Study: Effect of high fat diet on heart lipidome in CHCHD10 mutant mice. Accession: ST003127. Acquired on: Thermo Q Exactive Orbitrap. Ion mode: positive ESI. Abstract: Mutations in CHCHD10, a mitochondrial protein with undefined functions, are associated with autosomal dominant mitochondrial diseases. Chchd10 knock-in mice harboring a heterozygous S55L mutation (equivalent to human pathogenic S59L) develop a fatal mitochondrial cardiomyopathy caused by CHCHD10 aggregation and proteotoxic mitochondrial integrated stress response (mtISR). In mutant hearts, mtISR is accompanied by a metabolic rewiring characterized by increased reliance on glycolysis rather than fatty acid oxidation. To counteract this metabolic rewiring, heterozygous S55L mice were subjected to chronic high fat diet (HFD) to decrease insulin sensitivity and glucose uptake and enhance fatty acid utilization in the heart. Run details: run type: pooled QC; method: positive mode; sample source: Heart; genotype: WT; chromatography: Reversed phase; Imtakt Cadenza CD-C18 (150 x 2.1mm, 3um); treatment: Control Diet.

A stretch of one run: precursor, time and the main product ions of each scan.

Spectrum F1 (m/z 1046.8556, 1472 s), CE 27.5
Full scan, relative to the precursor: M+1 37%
strong (>30%): 170.0809 188.0914
medium (5-30%): 152.0704
weak (<5%): 124.0755

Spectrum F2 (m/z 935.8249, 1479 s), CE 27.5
strong (>30%): 102.1276
medium (5-30%): 103.1308
weak (<5%): 60.0811

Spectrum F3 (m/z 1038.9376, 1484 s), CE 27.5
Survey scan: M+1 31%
strong (>30%): 102.1276
weak (<5%): 60.0810

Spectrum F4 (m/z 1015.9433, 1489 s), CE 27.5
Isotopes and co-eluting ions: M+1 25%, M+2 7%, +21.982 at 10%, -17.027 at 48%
strong (>30%): 102.1276
medium (5-30%): 103.1309
weak (<5%): 60.0810 156.1129

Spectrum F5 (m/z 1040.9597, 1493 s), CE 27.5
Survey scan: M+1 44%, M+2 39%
strong (>30%): 102.1276
weak (<5%): 60.0810

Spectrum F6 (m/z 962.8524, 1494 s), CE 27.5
strong (>30%): 102.1276
weak (<5%): 60.0811 74.0964

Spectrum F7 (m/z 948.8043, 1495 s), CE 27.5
strong (>30%): 88.1120
weak (<5%): 60.0811

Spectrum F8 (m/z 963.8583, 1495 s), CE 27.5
strong (>30%): 102.1276
medium (5-30%): 103.1308
weak (<5%): 60.0810

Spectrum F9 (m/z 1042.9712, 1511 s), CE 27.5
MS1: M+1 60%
strong (>30%): 102.1276
weak (<5%): 60.0811

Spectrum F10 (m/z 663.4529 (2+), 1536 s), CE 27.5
strong (>30%): 495.2646 551.3275 607.3889
medium (5-30%): 341.3053 412.7707 439.2019 454.8153 496.8610 511.8487 538.9088

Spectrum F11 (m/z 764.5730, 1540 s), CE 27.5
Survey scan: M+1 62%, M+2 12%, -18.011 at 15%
strong (>30%): 102.1276
weak (<5%): 60.0810 623.5028

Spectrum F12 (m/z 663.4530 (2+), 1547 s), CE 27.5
strong (>30%): 495.2650 551.3282 607.3906
medium (5-30%): 341.3039 412.7692 427.7552 454.8142 496.8613 511.8491 538.9101

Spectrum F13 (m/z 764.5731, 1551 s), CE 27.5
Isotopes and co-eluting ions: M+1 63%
strong (>30%): 102.1276
weak (<5%): 60.0811 623.5038

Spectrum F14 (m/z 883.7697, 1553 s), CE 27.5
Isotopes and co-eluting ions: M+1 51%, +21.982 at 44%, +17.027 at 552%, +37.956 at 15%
strong (>30%): 883.7648
medium (5-30%): 71.0857 85.1007 95.0855 102.1275 197.0802 264.2693 577.5115 599.5020 627.5313

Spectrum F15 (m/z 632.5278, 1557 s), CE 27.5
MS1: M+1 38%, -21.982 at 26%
strong (>30%): 102.1276
weak (<5%): 60.0811

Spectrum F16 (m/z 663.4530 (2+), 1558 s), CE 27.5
strong (>30%): 495.2652 551.3277
medium (5-30%): 412.7703 439.2021 454.8155 496.8622 511.8508 538.9080 607.3873 620.8991

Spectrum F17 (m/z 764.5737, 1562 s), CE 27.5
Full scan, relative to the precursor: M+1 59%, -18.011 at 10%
strong (>30%): 102.1276
weak (<5%): 60.0812 623.5027

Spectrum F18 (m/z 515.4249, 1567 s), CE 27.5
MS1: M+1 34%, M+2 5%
strong (>30%): 102.1276
medium (5-30%): 88.1120

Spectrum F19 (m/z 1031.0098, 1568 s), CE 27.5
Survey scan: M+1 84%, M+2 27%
strong (>30%): 102.1276
weak (<5%): 57.0701 60.0809

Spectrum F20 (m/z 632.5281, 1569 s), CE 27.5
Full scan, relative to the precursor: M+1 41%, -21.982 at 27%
strong (>30%): 102.1276

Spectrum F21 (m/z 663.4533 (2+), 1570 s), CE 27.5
strong (>30%): 495.2650 551.3284 607.3903
medium (5-30%): 341.3050 412.7692 439.2040 454.8162 496.8648 511.8498 538.9113

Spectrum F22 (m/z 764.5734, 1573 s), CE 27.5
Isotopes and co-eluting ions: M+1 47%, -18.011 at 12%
strong (>30%): 102.1276
weak (<5%): 60.0810

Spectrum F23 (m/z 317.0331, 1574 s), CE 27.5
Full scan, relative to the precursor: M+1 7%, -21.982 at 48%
strong (>30%): 214.0447
medium (5-30%): 102.1277 107.9669 232.0550
weak (<5%): 62.9820 256.2619

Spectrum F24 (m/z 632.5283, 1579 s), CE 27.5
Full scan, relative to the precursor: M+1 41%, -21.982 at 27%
strong (>30%): 102.1276

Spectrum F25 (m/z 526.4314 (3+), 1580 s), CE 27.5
strong (>30%): 89.0595 102.1277 133.0859 177.1110 327.2021 405.0986 423.1113
medium (5-30%): 88.1119 214.0450 441.1203

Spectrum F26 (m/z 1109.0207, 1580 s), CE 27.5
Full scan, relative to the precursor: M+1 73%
strong (>30%): 81.0701 95.0854 109.1010 123.1166 146.8427 265.2529 282.2145 695.6030 811.7492 1107.4419

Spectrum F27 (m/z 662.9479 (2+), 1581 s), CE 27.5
strong (>30%): 495.2650 551.3284
medium (5-30%): 136.0614 341.3038 412.7686 454.8163 496.8622 511.8496 538.9111 607.3898

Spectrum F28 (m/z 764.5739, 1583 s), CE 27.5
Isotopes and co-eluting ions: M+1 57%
strong (>30%): 102.1276
weak (<5%): 60.0810

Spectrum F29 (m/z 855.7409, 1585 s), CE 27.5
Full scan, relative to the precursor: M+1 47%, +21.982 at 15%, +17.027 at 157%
strong (>30%): 855.7341
medium (5-30%): 52.0328 90.9202 102.1277 153.8891 292.8066 599.5065

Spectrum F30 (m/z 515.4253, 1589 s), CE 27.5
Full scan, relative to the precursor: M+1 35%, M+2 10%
strong (>30%): 102.1276
medium (5-30%): 88.1120
weak (<5%): 143.0158

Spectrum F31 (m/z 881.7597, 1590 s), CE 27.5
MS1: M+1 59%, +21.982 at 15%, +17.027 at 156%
strong (>30%): 81.0699 95.0855 102.1275 577.5218 881.7506
medium (5-30%): 83.0854 85.1012 107.0355 197.0812 579.5258

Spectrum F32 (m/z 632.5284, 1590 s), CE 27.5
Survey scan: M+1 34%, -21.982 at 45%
strong (>30%): 102.1276

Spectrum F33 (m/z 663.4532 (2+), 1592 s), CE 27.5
strong (>30%): 495.2649 551.3280
medium (5-30%): 341.3055 412.7690 439.2022 454.8164 496.8629 511.8501 538.9102 607.3913

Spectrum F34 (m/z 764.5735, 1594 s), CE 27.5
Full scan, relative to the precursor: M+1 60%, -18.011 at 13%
strong (>30%): 102.1276
weak (<5%): 60.0810

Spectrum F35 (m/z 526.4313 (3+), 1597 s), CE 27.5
strong (>30%): 89.0595 102.1276 133.0857 177.1116 327.1998 405.1010 423.1100 441.1216
medium (5-30%): 88.1121 214.0453

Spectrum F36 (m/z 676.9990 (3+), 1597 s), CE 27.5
strong (>30%): 102.1277 384.7751 426.8213 468.8676 510.9148 525.8981 552.9600
medium (5-30%): 88.1120 483.8545 618.0724

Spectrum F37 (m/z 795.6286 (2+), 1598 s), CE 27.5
strong (>30%): 102.1276 197.0806
medium (5-30%): 81.0698 88.1122 95.0855 109.1010 522.4585 524.4761 549.4863 654.5514

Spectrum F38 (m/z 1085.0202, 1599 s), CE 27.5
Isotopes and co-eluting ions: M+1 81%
strong (>30%): 81.0699 83.0856 95.0851 97.1011 102.1268 265.2525 575.4948 587.5839 758.5793 802.9163

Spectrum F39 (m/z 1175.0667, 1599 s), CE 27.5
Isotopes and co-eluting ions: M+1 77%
strong (>30%): 81.0699 88.8872 95.0855 102.1274 138.8241 178.0793 554.4568 882.4722 924.4315 1064.6438

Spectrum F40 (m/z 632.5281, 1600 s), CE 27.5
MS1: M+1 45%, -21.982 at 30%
strong (>30%): 102.1276

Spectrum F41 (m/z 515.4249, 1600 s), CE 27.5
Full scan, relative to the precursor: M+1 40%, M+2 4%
strong (>30%): 102.1277
medium (5-30%): 88.1121

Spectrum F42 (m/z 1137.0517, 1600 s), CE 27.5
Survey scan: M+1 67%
strong (>30%): 67.0541 81.0700 95.0853 102.1274 109.1011 323.9265 443.8918 453.7004 455.5104 583.3765

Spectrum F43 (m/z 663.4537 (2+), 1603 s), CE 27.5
strong (>30%): 495.2650 551.3281 607.3876
medium (5-30%): 341.3037 412.7694 439.2029 454.8161 496.8628 511.8517 538.9086

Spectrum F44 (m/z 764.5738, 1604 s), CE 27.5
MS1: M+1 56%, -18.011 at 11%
strong (>30%): 102.1276
weak (<5%): 60.0810

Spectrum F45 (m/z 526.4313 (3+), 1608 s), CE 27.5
strong (>30%): 89.0594 133.0859 327.2007 405.1000 423.1086
medium (5-30%): 88.1119 102.1276 177.1119 214.0440 441.1184

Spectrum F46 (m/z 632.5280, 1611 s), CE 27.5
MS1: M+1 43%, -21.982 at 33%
strong (>30%): 102.1276
weak (<5%): 60.0809

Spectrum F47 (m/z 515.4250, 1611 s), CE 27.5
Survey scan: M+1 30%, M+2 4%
strong (>30%): 102.1276
medium (5-30%): 88.1120
weak (<5%): 143.0153

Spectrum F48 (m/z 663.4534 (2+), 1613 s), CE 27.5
strong (>30%): 495.2649 551.3271 607.3904
medium (5-30%): 341.3047 412.7681 439.2006 454.8169 496.8627 511.8509 538.9103

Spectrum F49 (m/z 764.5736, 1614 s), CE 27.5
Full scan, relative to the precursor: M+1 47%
strong (>30%): 102.1276
weak (<5%): 60.0810

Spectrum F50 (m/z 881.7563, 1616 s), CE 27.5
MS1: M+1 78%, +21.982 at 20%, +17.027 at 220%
strong (>30%): 95.0851 102.1276 577.5169 881.7480
medium (5-30%): 56.9438 81.0699 88.1116 125.8447 337.9025

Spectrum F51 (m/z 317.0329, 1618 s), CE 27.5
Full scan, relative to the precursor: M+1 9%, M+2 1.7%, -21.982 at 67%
strong (>30%): 214.0447
medium (5-30%): 62.9819 102.1275 107.9668 232.0552
weak (<5%): 256.2625

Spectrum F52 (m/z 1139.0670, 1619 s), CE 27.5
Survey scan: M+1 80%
strong (>30%): 81.0698 83.0854 95.0854 97.1009 109.1010 123.1171 265.2525 601.5114 841.7991 848.4065

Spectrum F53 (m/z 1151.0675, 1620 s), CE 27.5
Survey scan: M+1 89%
strong (>30%): 67.0543 95.0853 97.1012 114.1190 187.8359 320.1457 440.3303 460.4736 759.8862 1085.0867

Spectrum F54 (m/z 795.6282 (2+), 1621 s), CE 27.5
strong (>30%): 102.1276 197.0811
medium (5-30%): 81.0701 91.8078 95.0851 109.1011 523.4749 524.4763 654.5513 1036.3945

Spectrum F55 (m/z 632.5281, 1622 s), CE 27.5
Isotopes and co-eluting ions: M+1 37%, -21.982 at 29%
strong (>30%): 102.1276
weak (<5%): 60.0810

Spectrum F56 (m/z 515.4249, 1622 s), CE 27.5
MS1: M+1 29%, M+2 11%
strong (>30%): 102.1276
medium (5-30%): 88.1120

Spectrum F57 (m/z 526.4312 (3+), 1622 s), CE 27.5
strong (>30%): 89.0595 133.0858 177.1119 327.2000 405.1008 423.1114
medium (5-30%): 88.1121 102.1275 214.0445 385.2722

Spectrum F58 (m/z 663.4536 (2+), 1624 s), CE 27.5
strong (>30%): 495.2652 551.3279
medium (5-30%): 412.7676 439.2039 454.8155 469.8033 496.8620 511.8481 538.9133 607.3907

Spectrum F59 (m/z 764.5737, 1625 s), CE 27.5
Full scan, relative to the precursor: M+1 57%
strong (>30%): 102.1276
weak (<5%): 60.0811

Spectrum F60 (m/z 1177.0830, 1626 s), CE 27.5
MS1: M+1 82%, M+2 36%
strong (>30%): 57.0702 83.0853 97.1012 121.1011 210.8000 326.7644 378.7928 379.2477 394.3864 1168.0364

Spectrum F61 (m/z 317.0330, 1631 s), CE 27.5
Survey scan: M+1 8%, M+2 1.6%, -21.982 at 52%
strong (>30%): 214.0447
medium (5-30%): 232.0553
weak (<5%): 62.9820 102.1274 107.9669 256.2623

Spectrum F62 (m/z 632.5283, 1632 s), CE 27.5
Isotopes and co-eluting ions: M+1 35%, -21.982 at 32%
strong (>30%): 102.1276
weak (<5%): 60.0810

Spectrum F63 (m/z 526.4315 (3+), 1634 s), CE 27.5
strong (>30%): 89.0596 102.1276 133.0858 177.1116 327.2001 405.1010
medium (5-30%): 88.1119 214.0444 423.1098 441.1209

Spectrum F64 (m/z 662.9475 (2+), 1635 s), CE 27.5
strong (>30%): 495.2652 551.3275
medium (5-30%): 341.3049 412.7682 439.2030 454.8165 496.8627 511.8483 538.9094 607.3913

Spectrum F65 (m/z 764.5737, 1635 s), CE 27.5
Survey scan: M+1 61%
strong (>30%): 102.1277
weak (<5%): 60.0811 88.1119

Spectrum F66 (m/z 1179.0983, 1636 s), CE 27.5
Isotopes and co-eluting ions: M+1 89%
strong (>30%): 71.0852 81.0698 83.0852 95.0853 109.1006 121.1008 601.5165 672.5462 709.9905 952.4807

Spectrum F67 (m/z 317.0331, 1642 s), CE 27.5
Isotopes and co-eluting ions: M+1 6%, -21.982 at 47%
strong (>30%): 214.0447
medium (5-30%): 62.9819 102.1275 107.9668 232.0551
weak (<5%): 256.2622

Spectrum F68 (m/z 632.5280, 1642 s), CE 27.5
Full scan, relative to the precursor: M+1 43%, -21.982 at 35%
strong (>30%): 102.1276

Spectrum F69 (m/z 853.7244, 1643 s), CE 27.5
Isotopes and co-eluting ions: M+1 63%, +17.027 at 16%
strong (>30%): 853.7306
medium (5-30%): 59.0607 71.0857 83.0854 95.0853 109.1009 184.0737 552.5052 575.4989 579.5240

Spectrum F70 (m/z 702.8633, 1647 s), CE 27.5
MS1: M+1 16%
strong (>30%): 226.9511
medium (5-30%): 90.9766 158.9639 184.0729 362.9237
weak (<5%): 89.0595 133.0854

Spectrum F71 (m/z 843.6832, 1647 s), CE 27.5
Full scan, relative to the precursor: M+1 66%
strong (>30%): 184.0731
medium (5-30%): 150.8347 161.0945 206.2226 224.1427 226.9532 266.9460 322.0252 369.1318 719.3016

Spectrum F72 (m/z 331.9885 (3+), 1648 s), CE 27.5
strong (>30%): 58.0654 140.1431 427.9106
medium (5-30%): 141.1465 331.9876 371.8481 372.3510 428.4117 603.5543 715.6757

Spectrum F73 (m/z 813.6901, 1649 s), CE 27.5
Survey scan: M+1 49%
strong (>30%): 184.0732
medium (5-30%): 197.0804
weak (<5%): 81.0699 86.0964 109.1012 185.0767

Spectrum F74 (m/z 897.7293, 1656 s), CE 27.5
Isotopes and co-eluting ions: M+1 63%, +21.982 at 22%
strong (>30%): 81.0699 95.0854 184.0733 358.7026 561.7363 599.5192 613.4111
